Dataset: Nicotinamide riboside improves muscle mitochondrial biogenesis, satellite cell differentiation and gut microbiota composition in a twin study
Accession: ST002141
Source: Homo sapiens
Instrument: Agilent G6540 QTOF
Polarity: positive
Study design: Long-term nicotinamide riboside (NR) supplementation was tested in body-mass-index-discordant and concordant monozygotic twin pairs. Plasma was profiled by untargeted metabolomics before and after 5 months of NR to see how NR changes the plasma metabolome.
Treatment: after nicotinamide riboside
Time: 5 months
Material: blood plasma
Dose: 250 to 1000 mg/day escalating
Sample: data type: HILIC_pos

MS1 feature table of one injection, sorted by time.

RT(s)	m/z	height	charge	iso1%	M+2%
14	290.284	7.8e2	-	-	-
14	410.347	6.5e2	-	-	-
14	498.399	6.0e2	-	-	-
14	572.451	4.9e2	-	-	-
14	198.159	4.8e2	-	-	-
14	211.171	4.2e2	-	-	-
14	169.133	4.0e2	-	-	-
15	382.378	5.5e2	-	-	-
15	313.328	4.7e2	-	-	-
15	400.221	4.7e2	-	-	-
15	142.122	4.0e2	-	-	-
15	272.256	4.3e2	-	-	-
16	366.375	9.6e2	-	-	-
16	703.536	5.8e2	-	-	-
16	267.227	5.0e2	-	-	-
16	225.121	4.6e2	-	-	-
17	243.206	7.1e2	-	-	-
17	279.164	4.2e2	-	-	-
18	337.323	6.4e2	-	-	-
18	156.138	5.8e2	-	-	-
18	422.347	5.6e2	-	-	-
18	408.332	5.5e2	-	-	-
18	59.060	5.2e2	-	-	-
18	294.249	5.0e2	-	-	-
18	223.217	4.8e2	-	-	-
18	185.164	4.4e2	-	-	-
18	150.112	4.1e2	-	-	-
18	379.318	4.0e2	-	-	-
18	240.172	3.9e2	-	-	-
18	294.207	3.8e2	-	-	-
18	117.102	1.3e3	-	-	-
18	378.327	8.6e2	-	-	-
18	213.144	8.1e2	-	-	-
18	372.346	3.9e2	-	-	-
19	133.076	5.5e2	-	-	-
19	167.118	4.5e2	-	-	-
19	224.131	4.4e2	-	-	-
19	115.086	4.2e2	-	-	-
19	172.097	6.2e2	-	-	-
19	79.990	4.6e2	-	-	-
20	227.171	1.6e3	-	-	-
20	157.134	7.4e2	-	-	-
20	337.143	6.5e2	-	-	-
20	156.112	5.1e2	-	-	-
20	396.360	5.0e2	-	-	-
20	346.129	4.9e2	-	-	-
20	153.102	4.3e2	-	-	-
20	283.282	4.0e2	-	-	-
20	629.499	3.9e2	-	-	-
21	381.339	8.6e2	-	-	-
21	498.413	4.3e2	-	-	-
21	178.123	4.2e2	-	-	-
21	133.103	4.1e2	-	-	-
21	262.254	6.8e2	-	-	-
21	255.206	4.9e2	-	-	-
21	398.376	4.5e2	-	-	-
21	349.296	4.5e2	-	-	-
21	325.201	4.5e2	-	-	-
21	272.260	4.0e2	-	-	-
21	174.127	3.8e2	-	-	-
22	372.274	7.1e2	-	-	-
22	466.373	4.5e2	-	-	-
22	182.985	4.1e2	-	-	-
23	157.170	1.1e3	-	-	-
23	257.223	7.5e2	-	-	-
23	300.203	6.2e2	-	-	-
23	319.287	5.1e2	-	-	-
23	167.155	4.6e2	-	-	-
23	74.096	3.9e2	-	-	-
23	147.055	3.9e2	-	-	-
23	211.171	5.4e2	-	-	-
23	406.204	5.1e2	-	-	-
24	336.321	2.1e3	-	-	-
24	462.322	4.9e2	-	-	-
24	484.403	4.5e2	-	-	-
24	202.180	4.4e2	-	-	-
24	216.196	4.1e2	-	-	-
24	155.117	6.7e2	-	-	-
24	256.174	5.3e2	-	-	-
26	529.426	2.2e3	-	-	-
27	193.158	2.4e3	-	-	-
27	211.170	2.3e3	-	-	-
27	279.161	2.2e3	-	-	-
27	303.232	2.0e3	-	-	-
27	491.293	1.9e3	-	-	-
27	546.308	1.5e3	-	-	-
27	611.498	2.0e3	-	-	-
27	301.215	2.0e3	-	-	-
27	573.330	2.0e3	-	-	-
27	667.335	1.9e3	-	-	-
27	497.422	1.8e3	-	-	-
27	242.214	1.7e3	-	-	-
27	391.343	1.6e3	-	-	-
27	453.394	1.5e3	-	-	-
27	409.371	1.4e3	-	-	-
27	303.195	1.3e3	-	-	-
27	601.476	1.2e3	-	-	-
28	557.300	2.4e3	-	-	-
28	363.309	2.3e3	-	-	-
28	206.191	2.2e3	-	-	-
28	315.253	2.2e3	-	-	-
28	396.355	1.9e3	-	-	-
28	600.321	1.6e3	-	-	-
28	607.456	1.5e3	-	-	-
28	924.446	1.1e3	-	-	-
28	331.190	1.1e3	-	-	-
28	333.300	1.0e3	-	-	-
29	178.159	2.3e3	-	-	-
29	150.128	1.9e3	-	-	-
29	163.076	1.8e3	-	-	-
29	239.163	1.7e3	-	-	-
29	700.368	1.4e3	-	-	-
29	211.132	1.1e3	-	-	-
29	752.373	2.2e3	1	56	-
29	639.326	2.1e3	-	-	-
29	293.211	1.9e3	-	-	-
29	644.493	1.5e3	-	-	-
30	882.436	2.0e3	-	-	-
30	276.196	1.8e3	-	-	-
30	378.212	1.7e3	-	-	-
30	354.264	2.2e3	-	-	-
30	578.283	2.2e3	-	-	-
30	810.411	1.9e3	-	-	-
30	940.473	1.7e3	1	59	-
30	923.013	1.6e3	-	-	-
30	506.259	1.5e3	-	-	-
30	152.108	1.4e3	-	-	-
30	181.133	1.2e3	-	-	-
30	285.298	9.0e2	-	-	-
31	638.335	1.9e3	-	-	-
31	838.413	1.8e3	-	-	-
31	1012.500	1.6e3	-	-	-
31	710.362	1.4e3	-	-	-
31	603.304	1.3e3	-	-	-
31	766.388	1.3e3	-	-	-
31	696.348	1.1e3	-	-	-
31	329.174	1.1e3	-	-	-
31	1068.522	9.4e2	-	-	-
31	1054.513	9.2e2	-	-	-
31	394.206	9.0e2	-	-	-
32	796.397	2.4e3	1	49	-
32	840.423	2.3e3	-	-	-
32	561.291	2.1e3	-	-	-
32	768.399	2.1e3	1	36	-
32	530.283	2.0e3	-	-	-
32	301.120	1.8e3	-	-	-
32	1070.537	1.3e3	1	63	-
32	668.344	1.0e3	-	-	-
32	1186.589	1.0e3	1	56	-
32	319.285	9.2e2	-	-	-
32	615.488	6.6e2	-	-	-
32	224.127	6.4e2	-	-	-
32	559.275	2.3e3	-	-	-
32	125.107	2.3e3	-	-	-
32	926.462	2.1e3	1	39	-
32	884.447	2.1e3	1	46	-
32	1028.524	2.1e3	1	47	-
32	212.145	2.0e3	-	-	-
32	896.450	1.7e3	1	50	-
32	489.231	1.7e3	-	-	-
32	1200.600	1.5e3	-	-	-
32	826.413	1.4e3	-	-	-
32	691.351	1.4e3	-	-	-
32	678.334	1.3e3	-	-	-
32	818.415	1.3e3	-	-	-
32	968.473	1.2e3	1	69	-
32	824.410	1.1e3	-	-	-
32	689.338	1.0e3	-	-	-
32	756.400	8.8e2	-	-	-
32	242.176	8.2e2	-	-	-
32	724.372	8.0e2	-	-	-
32	327.216	7.4e2	-	-	-
32	954.472	7.1e2	-	-	-
32	565.566	6.8e2	-	-	-
32	239.083	6.3e2	-	-	-
32	812.402	6.0e2	-	-	-
33	970.486	1.7e3	1	56	-
33	1014.510	1.6e3	1	49	-
33	148.112	1.6e3	-	-	-
33	1026.511	1.5e3	1	57	-
33	825.416	1.3e3	-	-	-
33	143.117	1.2e3	-	-	-
33	821.414	1.2e3	-	-	-
33	599.254	1.1e3	-	-	-
33	1100.548	1.1e3	-	-	-
33	1142.560	1.1e3	-	-	-
33	337.323	1.1e3	-	-	-
33	364.307	1.1e3	-	-	-
33	956.478	9.9e2	-	-	-
33	447.311	9.5e2	-	-	-
33	1098.540	9.2e2	-	-	-
33	1013.504	9.0e2	-	-	-
33	1330.663	8.8e2	-	-	-
33	125.090	7.8e2	-	-	-
33	861.426	7.3e2	-	-	-
34	856.452	1.7e3	-	-	-
34	1158.589	1.7e3	1	62	-
34	1144.571	1.5e3	1	50	-
34	677.300	1.3e3	-	-	-
34	537.534	1.3e3	-	-	-
